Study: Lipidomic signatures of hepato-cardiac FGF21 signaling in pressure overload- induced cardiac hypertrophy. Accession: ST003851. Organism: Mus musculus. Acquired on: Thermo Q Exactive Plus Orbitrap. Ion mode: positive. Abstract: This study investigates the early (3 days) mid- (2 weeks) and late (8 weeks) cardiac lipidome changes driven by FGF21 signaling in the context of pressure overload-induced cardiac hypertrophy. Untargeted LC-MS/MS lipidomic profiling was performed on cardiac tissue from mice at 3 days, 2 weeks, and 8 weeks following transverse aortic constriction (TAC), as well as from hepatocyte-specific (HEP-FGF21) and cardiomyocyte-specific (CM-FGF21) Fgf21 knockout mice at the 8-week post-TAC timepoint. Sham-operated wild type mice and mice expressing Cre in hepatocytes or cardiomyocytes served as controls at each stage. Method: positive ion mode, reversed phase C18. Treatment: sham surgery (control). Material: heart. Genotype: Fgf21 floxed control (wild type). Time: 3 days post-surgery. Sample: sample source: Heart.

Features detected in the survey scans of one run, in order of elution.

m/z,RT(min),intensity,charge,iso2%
798.565,3.65,1.5e5,1,-
478.426,3.65,1.1e5,-,-
338.341,3.71,1.7e6,1,-
860.544,3.71,3.4e5,1,16
361.273,3.71,2.6e5,1,-
865.500,3.71,1.5e5,1,-
888.576,3.71,7.9e4,-,-
712.594,3.72,1.9e5,1,-
410.318,3.73,2.8e5,1,-
788.523,3.73,1.3e5,1,-
468.371,3.73,7.7e4,-,-
624.542,3.75,7.0e5,1,-
804.519,3.75,7.1e4,-,-
195.123,3.76,1.5e5,-,-
886.560,3.77,2.5e5,1,-
387.289,3.77,1.9e5,1,-
891.516,3.77,1.1e5,1,-
806.570,3.79,1.5e5,1,-
473.265,3.80,1.7e5,1,-
167.118,3.80,1.2e5,-,-
385.274,3.82,1.1e6,1,-
841.500,3.82,7.0e5,1,13
864.576,3.82,4.6e5,1,-
878.591,3.82,2.6e5,1,-
920.638,3.82,1.8e5,1,-
801.507,3.82,1.4e5,-,-
784.528,3.82,1.1e5,1,-
176.139,3.82,8.5e4,-,-
434.275,3.82,7.9e4,-,-
836.544,3.83,1.4e6,1,-
337.273,3.83,1.3e6,1,-
819.518,3.83,3.3e5,1,-
863.482,3.83,2.3e5,1,-
906.622,3.83,1.4e5,1,-
521.432,3.87,1.7e5,1,-
511.484,3.87,1.1e5,-,-
424.378,3.87,9.5e4,-,-
808.550,3.87,8.6e4,-,-
665.511,3.89,1.4e5,1,-
593.489,3.89,7.7e4,-,-
826.539,3.90,5.8e5,1,15
844.549,3.90,1.5e5,1,-
668.568,3.91,1.9e5,1,-
580.516,3.94,7.7e5,1,-
582.888,3.94,7.1e4,2,-
225.209,3.96,2.4e5,-,-
239.225,3.97,1.1e5,-,-
488.882,3.97,8.2e4,2,-
746.513,3.99,8.7e4,1,-
810.544,4.01,1.6e5,1,72
962.741,4.03,1.0e6,1,20
321.585,4.03,4.4e5,3,-
361.273,4.03,1.1e5,-,-
227.206,4.03,8.3e4,-,-
838.560,4.04,1.4e5,1,-
594.450,4.04,1.3e5,1,-
820.549,4.04,1.0e5,1,-
385.274,4.07,1.8e5,1,-
886.560,4.07,1.2e5,1,-
862.560,4.07,9.0e4,1,-
363.289,4.07,7.0e4,-,-
566.455,4.07,7.0e4,-,-
344.294,4.08,2.0e5,-,-
856.513,4.08,1.8e5,1,-
387.289,4.08,1.2e5,-,-
498.452,4.08,7.6e4,-,-
784.492,4.10,1.5e5,1,-
612.164,4.10,1.3e5,1,-
195.123,4.11,1.4e5,-,-
336.260,4.12,7.9e5,3,-
801.553,4.13,1.4e5,1,-
829.584,4.13,8.2e4,1,-
828.565,4.13,7.8e4,-,-
624.541,4.15,1.8e5,1,-
470.472,4.16,8.4e4,-,-
771.518,4.16,7.7e4,-,-
337.273,4.18,5.9e5,1,-
882.528,4.18,2.4e5,1,13
788.544,4.18,2.2e5,1,-
793.500,4.18,1.6e5,1,-
424.334,4.18,7.4e4,-,-
766.481,4.19,1.8e5,1,-
536.489,4.20,6.5e5,1,-
844.549,4.21,1.7e5,1,26
776.581,4.23,7.0e4,1,-
802.539,4.25,1.3e6,1,12
712.528,4.25,8.1e4,-,-
768.497,4.25,7.7e4,1,-
824.521,4.26,9.2e4,1,-
496.472,4.27,2.2e5,1,-
874.536,4.27,2.0e5,1,-
796.549,4.31,2.4e5,1,-
707.594,4.32,2.0e6,1,10
354.300,4.32,1.9e6,2,-
832.512,4.33,1.9e5,1,-
195.122,4.33,1.3e5,-,-
413.309,4.33,7.1e4,-,-
1006.766,4.35,1.4e6,1,20
336.259,4.36,2.9e5,3,-
623.503,4.36,1.0e5,-,-
900.559,4.36,8.3e4,1,-
850.595,4.38,4.7e5,1,14
360.238,4.38,1.3e5,-,-
186.058,4.39,6.9e5,-,-
737.603,4.39,3.0e5,1,-
848.579,4.39,2.8e5,1,-
369.305,4.39,1.5e5,2,-
752.522,4.39,1.2e5,1,-
340.320,4.41,4.4e5,1,-
195.122,4.41,1.4e5,-,-
836.543,4.41,1.2e5,1,-
867.594,4.41,1.2e5,-,-
787.596,4.42,2.3e5,1,27
858.528,4.42,9.2e4,-,-
691.538,4.42,8.9e4,-,-
647.503,4.42,8.3e4,1,-
580.514,4.43,1.3e5,1,-
823.605,4.46,1.4e6,1,13
412.305,4.46,6.9e5,2,-
514.534,4.46,5.9e5,1,-
693.541,4.46,4.0e5,1,-
918.523,4.46,7.8e4,1,-
850.535,4.47,1.1e6,1,7
776.232,4.47,2.7e5,1,45
935.513,4.47,1.4e5,1,-
886.607,4.47,1.1e5,1,-
866.509,4.47,8.3e4,1,-
810.507,4.50,6.9e5,1,12
424.487,4.50,3.4e5,-,-
618.465,4.50,3.0e5,1,-
632.480,4.50,1.8e5,1,-
876.559,4.50,1.1e5,1,-
760.491,4.50,8.7e4,-,-
859.531,4.50,7.7e4,1,-
475.297,4.50,7.6e4,-,-
599.503,4.51,1.6e5,1,-
832.488,4.51,1.1e5,1,-
576.418,4.51,8.0e4,-,-
866.590,4.52,2.1e5,-,-
728.523,4.52,1.5e5,1,-
808.513,4.52,8.2e4,-,-
522.465,4.54,1.4e6,1,4
536.480,4.54,9.5e5,1,-
838.559,4.54,5.4e5,1,13
435.360,4.54,5.2e5,1,-
492.462,4.54,4.9e5,1,-
480.418,4.54,2.7e5,1,-
494.433,4.54,1.6e5,-,-
195.123,4.54,1.5e5,-,-
562.541,4.54,8.6e4,-,-
508.449,4.54,8.2e4,-,-
339.289,4.55,4.5e5,1,-
385.273,4.55,3.3e5,1,-
843.515,4.55,1.9e5,1,-
821.533,4.55,8.5e4,-,-
752.538,4.59,2.8e5,1,-
710.491,4.59,1.9e5,1,-
766.554,4.59,1.5e5,1,-
723.486,4.59,1.4e5,1,-
724.507,4.59,8.5e4,-,-
717.554,4.60,1.7e5,1,-
823.569,4.60,8.5e4,-,-
820.549,4.61,8.8e4,1,-
608.465,4.63,7.5e5,1,6
806.534,4.63,1.6e5,1,-
525.499,4.65,7.1e5,1,-
438.394,4.65,4.8e5,1,-
539.515,4.65,3.7e5,1,-
483.452,4.65,2.6e5,1,-
497.468,4.65,1.2e5,-,-
826.597,4.66,1.2e5,1,-
796.549,4.67,2.8e5,1,-
425.491,4.67,1.1e5,-,-
868.510,4.67,1.0e5,1,-
866.570,4.67,9.2e4,1,-
933.632,4.69,2.7e5,1,18
863.555,4.69,2.2e5,1,-
891.585,4.69,1.9e5,1,-
947.648,4.69,1.7e5,1,-
195.122,4.69,1.6e5,-,-
647.503,4.69,1.5e5,1,-
905.601,4.69,1.4e5,1,-
846.528,4.69,8.6e4,-,-
512.467,4.70,2.1e5,1,-
830.470,4.70,1.7e5,1,-
985.528,4.70,1.5e5,1,-
900.552,4.72,1.7e6,1,17
808.488,4.72,7.4e5,1,13
936.621,4.72,4.7e5,1,16
916.524,4.72,1.8e5,1,-
528.498,4.72,8.0e4,-,-
754.538,4.73,8.3e5,1,11
816.553,4.73,6.8e5,1,11
472.435,4.73,5.6e5,1,-
894.599,4.73,5.2e5,1,20
427.378,4.73,4.1e5,1,-
486.451,4.73,2.4e5,1,-
444.404,4.73,1.5e5,-,-
514.482,4.73,1.4e5,-,-
485.431,4.73,7.5e4,-,-
